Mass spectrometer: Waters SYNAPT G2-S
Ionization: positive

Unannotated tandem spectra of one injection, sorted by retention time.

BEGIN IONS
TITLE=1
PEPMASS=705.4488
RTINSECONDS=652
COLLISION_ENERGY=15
680.1273 100
577.3479 92
504.8067 90
673.2525 75
694.1149 67
686.5404 63
703.7626 62
699.3765 60
691.2333 60
696.9365 60
634.4021 57
478.5356 56
442.2736 55
571.3358 55
697.4421 55
690.4351 54
705.4587 54
503.3018 53
435.0141 53
536.9266 53
695.1347 51
695.0482 49
633.3268 48
683.0070 48
685.5147 47
575.3616 46
685.1752 46
682.5144 45
END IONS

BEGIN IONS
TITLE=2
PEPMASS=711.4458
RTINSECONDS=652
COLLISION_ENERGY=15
711.4525 100
700.0364 42
673.6407 39
89.0587 37
682.7541 36
699.6174 36
578.3395 34
445.2807 32
492.2819 31
386.2434 30
668.9214 30
443.2723 29
698.4318 29
329.1949 28
556.1840 28
613.1820 27
700.5798 26
596.7017 26
647.7243 25
350.7281 24
373.7374 24
431.9468 24
452.2754 24
698.5888 24
572.8220 24
621.1927 24
689.3806 24
600.7029 23
END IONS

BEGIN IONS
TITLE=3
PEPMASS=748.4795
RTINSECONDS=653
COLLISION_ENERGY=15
748.4725 100
746.8626 23
738.9589 19
724.3626 17
89.0594 16
725.9591 15
541.7561 15
738.7443 15
569.3544 14
559.5859 14
724.2793 13
723.2452 12
332.8791 12
729.8292 12
738.4360 12
695.1502 11
735.4687 11
738.8646 10
696.5095 10
END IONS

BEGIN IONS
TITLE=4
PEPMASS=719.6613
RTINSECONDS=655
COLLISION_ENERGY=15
707.0480 100
706.7593 81
706.4222 78
500.3041 66
621.3932 66
691.9376 61
681.9266 61
718.0498 59
485.7542 57
695.4079 57
697.4366 53
631.7261 51
690.8462 51
680.8339 51
638.3821 47
718.1188 47
615.3820 46
548.3160 45
675.5727 41
531.8287 40
713.8649 40
698.4401 39
END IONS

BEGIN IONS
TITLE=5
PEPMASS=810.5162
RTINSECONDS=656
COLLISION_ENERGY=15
810.5233 100
794.4315 60
782.4932 44
779.1006 42
799.7025 39
752.9658 33
658.6656 33
640.1498 31
596.7034 30
797.3034 27
676.1578 26
597.8896 25
801.7325 25
807.2330 25
799.8927 24
780.3132 24
782.3231 23
799.9135 23
377.2345 22
756.0856 22
778.4766 22
184.0722 22
679.7488 22
796.2980 22
779.3087 22
792.8035 22
564.6559 21
744.4614 21
END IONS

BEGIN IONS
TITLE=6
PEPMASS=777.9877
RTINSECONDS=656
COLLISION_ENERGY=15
777.9963 100
597.4839 88
757.9537 69
716.7411 63
213.1124 62
763.7346 60
611.4092 59
431.5152 57
764.6693 55
597.0445 52
750.4570 48
741.2438 46
614.6240 44
764.8649 44
765.0673 44
87.0443 41
747.4661 41
458.0245 40
695.1132 40
544.8101 39
702.8023 39
664.9240 38
387.2364 37
513.9763 37
687.0448 37
728.1276 37
END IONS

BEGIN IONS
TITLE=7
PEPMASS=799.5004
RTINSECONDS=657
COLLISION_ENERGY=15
799.5014 100
787.6934 19
777.4813 19
788.3003 18
768.6655 18
782.9041 18
767.8944 17
797.2174 16
775.3271 16
758.8940 15
782.4789 15
777.9842 15
732.3625 15
694.9317 15
788.0981 15
776.6908 14
788.3497 14
790.3206 14
723.6068 14
767.6902 13
724.1071 13
776.7761 13
772.6459 12
612.8838 12
771.0851 12
784.8150 12
499.9731 11
END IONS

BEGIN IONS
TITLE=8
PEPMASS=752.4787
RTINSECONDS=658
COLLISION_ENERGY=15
752.4854 100
741.0659 35
738.4597 33
741.9565 26
741.7968 24
741.8740 23
727.7252 22
713.4453 21
737.4644 21
714.6348 19
734.6570 19
602.3153 18
719.8202 18
691.9244 17
740.6895 17
437.7701 17
720.6321 17
746.0562 17
621.3792 16
729.8712 15
735.7830 15
461.2796 15
745.1952 15
482.6696 14
524.3306 14
581.3618 14
692.4387 14
END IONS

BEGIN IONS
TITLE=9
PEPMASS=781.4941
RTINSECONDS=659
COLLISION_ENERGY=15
768.4713 100
597.4848 100
721.4756 76
741.9574 67
781.4954 62
754.7674 62
607.3727 60
737.4686 58
760.8069 57
760.1317 56
691.4391 55
770.6669 55
213.1111 53
394.2380 52
184.0751 52
770.2878 50
750.0735 49
732.2634 48
770.1443 48
733.3124 48
738.9166 47
723.9536 47
774.7126 47
715.4500 47
497.7936 46
760.6338 46
756.3293 45
769.2213 44
END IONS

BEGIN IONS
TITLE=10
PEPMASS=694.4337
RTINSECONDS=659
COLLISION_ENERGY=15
694.4388 100
667.7504 30
665.0129 18
677.1843 16
686.0172 15
690.5725 15
617.3950 14
672.5484 14
682.8441 13
675.2523 13
682.9167 13
684.9092 13
475.3005 13
688.4453 12
605.3764 11
659.2236 11
177.1140 11
682.5695 11
548.9250 11
670.0965 11
686.4183 11
679.8229 11
588.8693 10
682.6385 10
675.2065 10
608.5928 9
533.3270 9
628.1530 9
END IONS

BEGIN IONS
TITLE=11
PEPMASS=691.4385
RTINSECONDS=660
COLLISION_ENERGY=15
691.4292 100
691.4484 44
665.0312 25
680.7563 24
642.2123 23
652.7422 23
679.7314 23
670.4254 20
680.5955 20
673.2471 19
592.7046 19
518.5215 18
493.3051 18
678.7549 17
598.3651 16
524.4868 16
477.0338 15
606.9847 15
652.0515 15
665.2398 15
432.2636 15
625.2303 14
514.6530 14
554.0210 14
572.3652 14
531.6155 13
660.1966 13
213.1079 13
END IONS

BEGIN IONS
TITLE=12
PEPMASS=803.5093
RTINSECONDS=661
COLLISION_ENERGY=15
791.2977 100
803.5145 95
790.6903 66
763.4971 47
768.1437 46
792.1713 46
770.7878 44
782.0818 44
787.9000 39
581.3591 39
789.6451 39
780.3455 38
790.0273 38
775.3007 38
544.1392 37
773.2861 37
801.8527 35
771.2809 35
765.4597 33
501.9002 33
802.0036 33
658.0830 32
733.7935 32
790.8881 31
792.3331 29
771.7468 28
END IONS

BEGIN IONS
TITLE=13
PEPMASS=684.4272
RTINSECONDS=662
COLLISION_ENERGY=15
684.4177 100
684.4282 73
260.9312 66
629.0518 55
622.5295 52
663.4289 52
675.7488 52
489.2971 48
523.8101 47
382.2390 47
682.8185 47
656.3975 46
519.3203 46
631.1832 46
636.0798 46
671.4250 44
530.3207 40
644.6764 38
597.1028 38
374.7098 35
674.6116 35
680.4371 35
607.0413 33
682.4168 33
629.3779 32
650.2085 32
652.9071 32
55.9139 31
END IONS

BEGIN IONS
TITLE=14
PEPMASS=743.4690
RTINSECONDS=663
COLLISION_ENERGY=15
743.4702 100
711.8465 43
557.7410 41
89.0595 37
522.3251 35
724.6199 35
673.1777 34
720.6514 33
715.3085 33
733.4719 31
694.4257 30
719.4316 30
682.8277 29
712.0410 28
733.6158 27
711.9573 26
716.9521 25
723.7818 25
733.9700 24
703.0339 23
411.9213 23
636.4168 23
731.5336 23
610.1800 23
610.8724 22
706.0480 22
734.5430 21
587.2479 21
END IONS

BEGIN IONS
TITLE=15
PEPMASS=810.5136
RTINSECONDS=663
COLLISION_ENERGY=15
810.5237 100
694.2776 23
744.0822 23
613.8892 22
779.2966 16
805.7745 16
771.5025 15
779.1020 14
460.3050 14
799.3355 14
681.8046 14
740.2827 14
775.8741 13
797.1753 13
795.1498 13
761.4861 13
787.9030 12
788.7916 12
475.2841 12
750.7125 12
787.3069 12
783.2481 11
792.7415 11
792.1836 11
387.2303 11
808.5198 11
599.8567 11
785.1441 11
END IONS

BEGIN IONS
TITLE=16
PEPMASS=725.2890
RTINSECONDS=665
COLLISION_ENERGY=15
723.6497 100
723.6003 63
723.4601 57
546.6936 55
616.2113 43
723.6348 43
714.4435 43
89.0595 40
541.3970 39
719.7812 35
712.7881 35
383.7348 32
716.5717 32
650.4066 32
717.9613 32
670.8165 32
713.9255 31
704.4344 29
681.1475 29
723.6195 28
691.4260 28
694.7780 27
620.3959 27
716.2848 27
695.0929 27
715.4369 27
END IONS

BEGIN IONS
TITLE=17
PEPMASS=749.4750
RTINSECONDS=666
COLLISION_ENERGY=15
749.4723 100
741.4554 39
747.9696 36
683.7546 32
726.5982 31
593.5430 30
718.0466 27
607.3575 25
729.0636 25
639.9988 21
738.4431 20
739.8207 20
718.2401 18
728.7039 18
518.6545 17
616.3904 17
529.0780 16
605.0883 16
739.7245 15
711.7822 15
738.6550 15
730.2148 15
714.8481 14
411.2473 14
481.2203 14
677.0504 14
653.4103 14
747.7949 14
END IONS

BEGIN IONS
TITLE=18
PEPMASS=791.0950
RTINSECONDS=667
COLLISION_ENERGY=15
791.0885 100
747.9674 34
749.0801 26
783.1483 19
621.3732 17
741.8336 17
758.6738 16
735.2786 15
682.5900 15
763.6080 14
756.4904 14
722.4634 14
765.8200 14
778.8362 14
781.8096 14
779.0956 14
777.4957 14
780.1054 14
456.8093 14
780.1304 13
537.0870 13
731.7748 13
753.4365 13
620.8851 13
732.6436 13
739.9453 13
748.9964 13
END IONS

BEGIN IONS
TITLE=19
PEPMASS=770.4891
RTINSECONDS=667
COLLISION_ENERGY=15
770.4880 100
702.9445 10
733.4655 9
746.8753 9
707.0961 9
759.2902 8
748.2589 8
563.3406 8
734.4120 8
748.4504 8
757.6527 8
740.6149 8
748.3008 7
759.4887 7
586.3757 7
731.1020 7
439.9337 7
543.8337 7
750.3126 6
756.2439 6
761.7369 6
593.0267 6
103.0774 6
622.3083 6
760.1458 6
END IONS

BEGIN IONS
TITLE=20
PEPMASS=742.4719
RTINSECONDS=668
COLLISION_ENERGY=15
691.1740 100
229.1486 85
740.8662 83
732.4556 80
89.0596 78
150.0967 71
705.2585 69
739.0591 69
592.5494 66
602.0483 66
731.7767 64
742.4800 64
83.0862 64
714.7009 63
737.6573 61
338.7955 61
726.6631 61
665.0818 57
582.3551 55
727.4593 55
606.0381 54
726.5225 54
732.0645 54
712.4553 53
END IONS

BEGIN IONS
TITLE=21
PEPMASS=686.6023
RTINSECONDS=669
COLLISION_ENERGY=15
677.4202 100
680.4315 97
674.1249 94
673.9271 69
685.0885 69
650.6489 68
657.4380 66
679.7521 62
630.6110 54
677.7616 54
640.3307 52
607.8678 50
327.2118 49
559.0578 46
596.9582 46
655.4231 45
663.5891 45
654.8187 44
643.6521 44
661.6618 44
89.0588 42
680.9192 42
632.2409 41
659.6330 41
627.9058 40
646.0840 40
677.6006 40
447.6565 39
END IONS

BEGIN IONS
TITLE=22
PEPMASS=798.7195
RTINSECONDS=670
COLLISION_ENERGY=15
784.0355 100
797.1216 99
797.0973 90
753.9271 66
789.8196 60
785.0905 59
540.3298 47
635.2542 47
671.9579 47
792.0858 46
767.3226 46
764.1517 45
782.4266 45
723.2684 44
744.4578 43
637.8164 41
773.4901 41
782.4808 41
783.1215 40
784.8859 39
546.1343 39
611.6195 39
672.4247 39
690.2224 39
785.7456 39
755.0633 38
764.4745 38
733.7076 38
END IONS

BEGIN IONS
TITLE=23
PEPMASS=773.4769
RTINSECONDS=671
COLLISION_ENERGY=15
773.4807 100
752.4933 17
768.7566 17
761.0728 15
761.6858 14
761.2886 13
745.7819 13
89.0589 12
659.7405 12
755.7932 11
177.1146 11
716.4435 10
771.7285 10
761.4785 10
734.7567 10
758.6819 10
761.2655 9
640.0490 8
743.5413 8
723.6519 8
745.6100 8
763.4812 8
563.0119 8
668.9128 8
674.4299 8
END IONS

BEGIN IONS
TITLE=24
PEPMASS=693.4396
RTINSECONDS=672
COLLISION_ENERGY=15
693.4417 100
674.0613 87
663.3245 74
483.7918 66
504.5491 56
626.3792 54
685.7231 54
533.8301 50
666.4030 50
688.0373 49
673.8981 48
665.1603 47
573.0082 47
691.6188 47
652.9021 46
663.2490 46
227.1311 46
663.0887 46
674.5408 45
686.0825 44
672.1635 44
566.3479 43
674.4143 42
495.0346 41
501.9102 41
537.3267 41
684.9039 41
431.2525 39
END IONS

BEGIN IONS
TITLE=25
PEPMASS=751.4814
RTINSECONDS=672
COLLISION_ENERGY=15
723.7800 100
742.7801 99
745.3292 97
735.5115 95
554.3394 92
749.6821 91
751.4748 89
725.9570 87
621.3795 80
725.6331 79
714.4329 78
738.2689 78
727.2757 77
325.8771 77
741.0876 74
748.1957 69
583.3592 68
730.5459 66
650.8368 65
724.7935 65
393.9041 64
626.1197 63
563.3569 63
660.9229 63
711.7765 63
747.0461 62
540.3342 60
723.6235 60
END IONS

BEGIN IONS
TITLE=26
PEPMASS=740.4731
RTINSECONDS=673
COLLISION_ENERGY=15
720.2677 100
714.6509 94
562.3280 88
522.8226 86
638.8878 83
722.9680 80
730.9528 80
724.9302 75
446.4673 75
711.4520 74
470.9679 68
691.1813 68
667.4175 68
732.6974 67
737.6504 66
702.1356 66
715.7935 66
726.2375 65
133.0861 65
620.3907 64
711.1205 63
707.5927 63
569.3289 60
712.7748 59
686.9327 57
685.1539 56
238.1585 55
653.0035 53
END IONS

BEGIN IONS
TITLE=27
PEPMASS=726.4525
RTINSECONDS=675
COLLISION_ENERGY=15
726.4627 100
726.4442 54
694.4442 21
722.5490 17
694.5812 14
133.0863 13
711.5197 12
716.6122 11
673.8309 11
699.7343 10
661.9705 10
712.0386 10
631.8964 9
717.2509 9
546.5894 9
714.6645 8
717.8763 8
706.9223 8
714.5989 8
602.3849 8
614.3734 8
715.0452 7
527.4707 7
461.2736 7
688.9304 7
718.9523 7
648.8890 7
END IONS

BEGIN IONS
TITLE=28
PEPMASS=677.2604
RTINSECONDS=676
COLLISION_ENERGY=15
677.2578 100
657.4037 73
480.2968 69
658.9691 68
653.2438 64
583.5699 60
638.5558 52
199.0962 48
670.7815 48
608.3862 44
665.0758 44
602.6357 42
563.3419 41
656.7242 41
665.7978 41
670.0856 41
537.5342 40
637.3112 40
665.2434 39
546.7126 39
625.7315 39
560.7470 37
464.0291 37
627.3668 37
666.2958 37
507.3067 37
624.6659 36
665.4203 36
END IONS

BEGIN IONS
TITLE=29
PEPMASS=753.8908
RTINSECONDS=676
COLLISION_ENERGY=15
744.0560 100
514.3195 74
686.8439 74
673.4213 72
742.9602 71
743.8993 69
714.1136 66
735.1306 66
724.7778 65
676.8815 61
723.6451 61
527.7347 58
729.2906 57
749.1218 57
726.1065 57
523.3049 56
745.6246 56
687.2681 55
734.4260 54
684.1739 53
723.9443 52
607.0544 51
690.6237 51
193.1378 50
89.0600 50
753.9003 50
742.0624 49
END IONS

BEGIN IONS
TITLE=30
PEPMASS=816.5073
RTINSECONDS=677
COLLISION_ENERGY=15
816.5045 100
782.6077 99
806.6652 91
814.7999 86
789.5074 80
785.4874 78
803.2884 78
802.3096 73
788.4968 67
808.4918 64
805.6947 63
539.7328 60
509.3161 58
723.4379 56
770.9964 56
808.0597 55
361.2116 54
587.3679 54
802.2916 52
520.3052 52
781.4918 47
555.8527 45
751.1993 45
814.7087 45
792.3228 44
549.3694 43
584.8583 43
611.6220 43
END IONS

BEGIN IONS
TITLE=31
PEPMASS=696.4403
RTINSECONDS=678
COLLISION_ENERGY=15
696.4362 100
694.9336 79
685.2626 72
472.0926 50
692.6802 41
674.0340 39
686.4061 39
495.3032 38
499.7239 37
685.2271 36
524.3375 36
685.0794 36
630.1849 34
663.2512 34
388.2347 33
445.2785 32
520.3146 32
542.6753 32
694.6445 32
664.6180 32
133.0862 30
652.2073 30
685.6324 30
573.3542 29
641.0773 29
679.6395 29
553.0092 29
649.8820 28
END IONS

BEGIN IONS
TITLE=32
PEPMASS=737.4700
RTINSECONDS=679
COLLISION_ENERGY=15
723.4548 100
737.4595 99
89.0597 87
735.9658 49
735.6333 47
727.6595 46
734.7991 45
704.4391 45
732.4861 44
725.4421 41
735.7931 39
449.5207 35
722.6612 35
728.9543 35
603.4556 34
709.1025 34
528.9843 34
669.4189 34
723.0495 32
723.2505 32
599.8821 32
726.1226 32
98.9808 31
602.0474 31
730.6533 31
702.3192 31
548.5765 30
695.9355 30
END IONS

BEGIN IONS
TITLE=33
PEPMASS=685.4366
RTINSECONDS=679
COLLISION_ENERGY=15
685.4297 100
678.1536 35
677.4356 24
652.6792 21
431.2581 20
589.8060 17
667.2648 16
510.8270 16
574.1195 16
446.2746 16
582.6959 16
476.8026 15
289.0440 15
493.5443 14
89.0597 13
653.1592 13
654.8020 13
591.0384 13
660.8367 13
682.5505 13
489.3033 12
297.8319 12
445.2748 12
624.1840 12
652.4046 12
661.7261 12
547.3438 12
411.2509 12
END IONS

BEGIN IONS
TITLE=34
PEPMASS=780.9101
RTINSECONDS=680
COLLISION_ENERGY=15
755.0860 100
770.4776 98
737.8589 90
761.3352 72
704.5990 68
767.2899 63
766.4906 63
756.1976 62
751.6724 60
753.0614 59
755.8715 57
730.2247 56
770.4653 56
597.4659 54
738.8569 52
770.0853 51
679.4352 50
769.9858 48
617.8734 47
741.4437 46
758.4529 46
554.8412 44
723.8644 44
775.3382 44
692.3448 43
744.0652 43
779.0008 41
767.8197 38
END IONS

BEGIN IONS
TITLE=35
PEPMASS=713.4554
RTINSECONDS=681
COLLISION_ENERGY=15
687.2766 100
713.4456 88
711.8405 72
460.7742 54
685.2641 53
689.2251 50
704.5914 46
394.7427 45
89.0600 42
702.1053 41
554.5009 41
460.7857 39
54.9301 37
553.3119 36
700.7059 36
466.2996 35
702.8365 34
543.9917 33
700.4413 33
581.1157 32
246.9021 32
641.1815 32
679.4350 31
527.3271 31
675.4120 30
701.7709 29
498.1692 28
547.1434 28
END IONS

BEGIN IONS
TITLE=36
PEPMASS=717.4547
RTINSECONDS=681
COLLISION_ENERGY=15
717.4539 100
705.8309 58
279.1782 49
545.3351 44
704.4297 40
664.8937 39
708.4193 39
706.0477 37
706.7531 36
606.3740 33
715.8578 33
350.2179 32
524.7208 31
477.2757 30
710.8448 30
696.5756 29
118.0820 29
536.7340 28
647.5510 28
702.8425 28
614.3845 28
496.7014 26
596.0399 26
673.5630 25
177.1126 25
685.7011 25
416.7571 24
679.4313 24
END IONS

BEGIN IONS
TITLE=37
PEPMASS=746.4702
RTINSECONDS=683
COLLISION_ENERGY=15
746.4674 100
736.2960 56
722.2058 38
727.1250 35
709.5912 34
703.4449 33
737.3170 30
127.9880 29
743.6656 28
662.9165 28
735.3762 27
737.2921 26
742.9655 26
708.6875 25
730.2263 25
665.7437 25
737.4709 25
291.0531 23
679.8441 23
744.7601 23
616.3824 23
728.1433 23
526.3074 23
733.9523 22
686.9305 22
735.4573 22
445.2655 22
711.1647 22
END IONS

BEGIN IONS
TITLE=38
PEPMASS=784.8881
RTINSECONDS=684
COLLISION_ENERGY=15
784.8864 100
754.1188 61
626.5831 42
753.3030 40
454.8816 38
776.1460 35
770.4854 35
781.5535 34
749.7878 33
773.0834 30
772.8138 29
770.4639 28
773.2905 27
755.4314 26
759.9579 26
750.7873 26
767.7876 25
774.8030 25
494.4350 25
69.0683 24
416.2530 24
555.3286 24
755.6577 23
END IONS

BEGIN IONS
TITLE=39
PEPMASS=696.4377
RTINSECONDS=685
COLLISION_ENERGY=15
89.0607 100
547.3373 88
690.4246 85
687.9036 72
534.3177 70
687.7667 65
693.8031 61
690.1903 61
687.7892 56
685.4121 55
687.4334 54
446.4699 53
664.6193 53
645.5941 52
688.0720 51
680.4161 49
682.5793 49
455.9538 48
497.8184 48
685.4252 47
687.0956 47
545.6460 45
359.2290 44
417.2478 44
678.0227 44
582.3785 44
612.0726 43
271.1477 43
END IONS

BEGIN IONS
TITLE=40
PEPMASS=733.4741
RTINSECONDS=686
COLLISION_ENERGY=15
733.4658 100
706.7701 97
702.1873 61
733.4822 53
699.4281 49
724.0085 48
703.0505 47
724.4416 47
715.6877 45
611.6244 39
394.2385 38
671.5989 38
689.4052 37
147.0992 36
705.7664 36
453.5230 35
454.2983 35
584.6600 35
704.1404 34
417.2414 34
721.2749 32
701.6127 31
731.9679 31
115.1140 30
517.8290 30
676.4096 30
722.4450 30
387.2328 29
END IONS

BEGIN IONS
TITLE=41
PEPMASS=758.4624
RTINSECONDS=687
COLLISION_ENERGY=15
758.4695 100
184.0725 98
737.4783 53
736.4791 50
747.8604 42
718.7770 38
735.7881 34
715.2385 31
748.6228 31
725.8680 31
755.0292 30
688.2154 29
735.5806 29
716.1121 28
713.6067 26
669.1247 26
732.2161 25
754.1188 25
705.6473 25
728.4487 24
738.9518 24
732.6447 23
743.7485 23
729.0471 22
555.3372 22
710.0366 21
668.4210 21
495.5013 20
END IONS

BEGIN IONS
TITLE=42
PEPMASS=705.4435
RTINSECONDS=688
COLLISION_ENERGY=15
705.4440 100
691.6322 60
695.7014 41
675.0892 30
635.5535 27
674.7488 27
89.0583 27
696.5881 26
679.7538 25
697.7657 25
649.5771 24
694.2292 24
695.0358 24
649.8407 23
438.9284 23
289.0058 21
388.2431 21
593.3735 20
507.9895 19
680.7894 18
691.9164 18
509.3118 18
701.8806 18
688.8382 18
431.2591 17
696.6119 17
665.6548 17
608.3625 17
END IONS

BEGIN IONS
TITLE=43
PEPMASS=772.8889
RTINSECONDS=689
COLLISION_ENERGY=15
772.8881 100
738.4763 35
771.2786 24
750.3665 22
771.2300 20
558.0243 20
711.7816 20
738.7003 20
745.8057 20
761.5122 18
719.5538 17
761.4658 17
761.7017 15
763.4686 15
743.8073 14
659.1933 13
691.9061 13
737.8763 12
460.5344 12
676.8401 12
696.3937 12
722.3256 12
737.7330 12
766.1654 11
732.1229 11
578.8282 11
755.3293 11
715.2083 11
END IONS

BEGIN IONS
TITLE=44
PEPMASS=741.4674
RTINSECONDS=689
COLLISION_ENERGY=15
741.4734 100
729.2808 80
602.0352 73
89.0598 62
714.6498 58
719.7559 56
727.0521 52
713.4619 49
719.6107 49
418.2437 44
539.8135 44
732.7391 44
681.4296 42
699.9181 42
708.4396 42
536.1225 41
706.1617 41
733.9427 41
641.2319 40
613.8701 39
515.3158 39
631.5778 38
563.6044 37
606.3871 37
736.2810 36
509.5375 36
511.2990 36
695.4128 35
END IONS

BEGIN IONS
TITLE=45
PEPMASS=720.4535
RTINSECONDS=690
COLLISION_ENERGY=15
687.2561 100
707.0142 73
709.7733 72
680.0184 70
601.6336 67
564.3602 63
718.6945 63
515.9267 54
615.3494 54
614.7632 52
697.5679 51
709.6576 51
549.6638 49
628.3906 48
89.0601 47
669.0496 47
621.3930 45
381.2292 45
366.7150 44
465.7855 44
641.7413 44
380.2816 44
708.6364 44
605.3825 43
689.2664 42
690.7387 41
711.7637 41
614.1470 41
END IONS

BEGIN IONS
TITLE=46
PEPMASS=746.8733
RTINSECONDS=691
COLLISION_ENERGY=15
746.8780 100
721.7516 39
89.0593 39
738.4623 36
588.3653 31
732.4587 30
735.0637 28
745.0674 27
496.2869 26
710.6218 26
610.1196 25
716.1683 25
625.3801 25
374.0735 25
548.4884 25
744.4094 24
461.2712 24
207.1273 24
696.7822 22
608.0279 21
716.7815 21
710.4761 21
733.3595 21
734.6562 20
709.9895 20
731.3071 19
727.0813 18
END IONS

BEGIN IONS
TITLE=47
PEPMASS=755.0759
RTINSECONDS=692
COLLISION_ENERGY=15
743.2958 100
753.3268 94
743.8662 87
517.8344 82
725.9623 82
689.9356 73
721.4393 73
728.6359 71
548.3295 70
299.1798 68
721.0458 67
723.4401 65
611.7220 63
742.2665 62
677.4146 61
89.0594 59
745.7814 58
726.6277 56
309.1944 55
726.4218 53
634.2206 52
711.7873 52
445.2732 51
737.0633 49
703.4331 49
492.5534 48
370.7200 48
632.3745 47
END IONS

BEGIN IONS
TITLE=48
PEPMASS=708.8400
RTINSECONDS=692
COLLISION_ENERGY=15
696.7884 100
708.8365 87
670.6196 70
682.6021 63
648.4045 61
704.4552 61
689.9188 59
636.0604 56
516.9717 52
701.4916 52
159.1432 47
517.0817 47
562.9529 46
444.9379 46
505.9623 43
583.3235 43
703.1978 42
679.0858 40
646.0779 38
519.6616 38
532.3324 38
590.3598 38
503.8419 37
397.7332 35
446.9393 34
534.7458 34
695.0300 34
697.7617 33
END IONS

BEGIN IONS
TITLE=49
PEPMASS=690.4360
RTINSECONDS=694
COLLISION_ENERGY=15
676.1675 100
675.4283 74
667.5844 71
395.1227 68
679.8450 67
648.3992 66
681.6509 65
676.5927 64
601.8147 63
658.8229 61
574.3624 58
665.5831 58
554.2698 55
452.7816 54
541.7344 54
677.6937 52
115.1144 51
679.9875 49
601.4128 46
509.4793 45
575.1282 45
679.7479 44
667.7524 44
680.0329 42
688.9121 42
561.8460 41
603.1269 38
133.0848 38
END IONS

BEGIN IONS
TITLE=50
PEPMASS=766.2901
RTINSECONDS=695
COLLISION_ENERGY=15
764.4961 100
620.6003 88
435.2708 70
552.0934 69
740.9774 67
753.2540 64
756.1461 62
584.3571 61
548.9968 61
723.5189 59
539.9282 58
739.5912 56
698.9280 54
359.2008 53
743.2803 53
443.2601 52
732.1289 47
762.7337 46
611.3593 46
628.4225 45
738.2943 43
741.7996 43
755.2885 42
613.8857 42
750.4923 42
673.4153 41
644.6326 41
706.7003 39
END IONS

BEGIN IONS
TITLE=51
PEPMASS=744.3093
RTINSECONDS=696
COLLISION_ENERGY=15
717.2593 100
711.4411 74
660.0815 73
742.7967 73
693.9357 72
707.7430 71
731.6088 57
606.3604 56
577.3427 54
189.8681 54
678.6490 53
679.4149 52
511.7054 51
595.5579 48
700.6524 48
212.8442 47
668.8007 47
424.7588 47
742.3157 47
614.8812 45
517.8289 44
729.2516 44
718.1631 44
719.8450 44
729.7020 43
END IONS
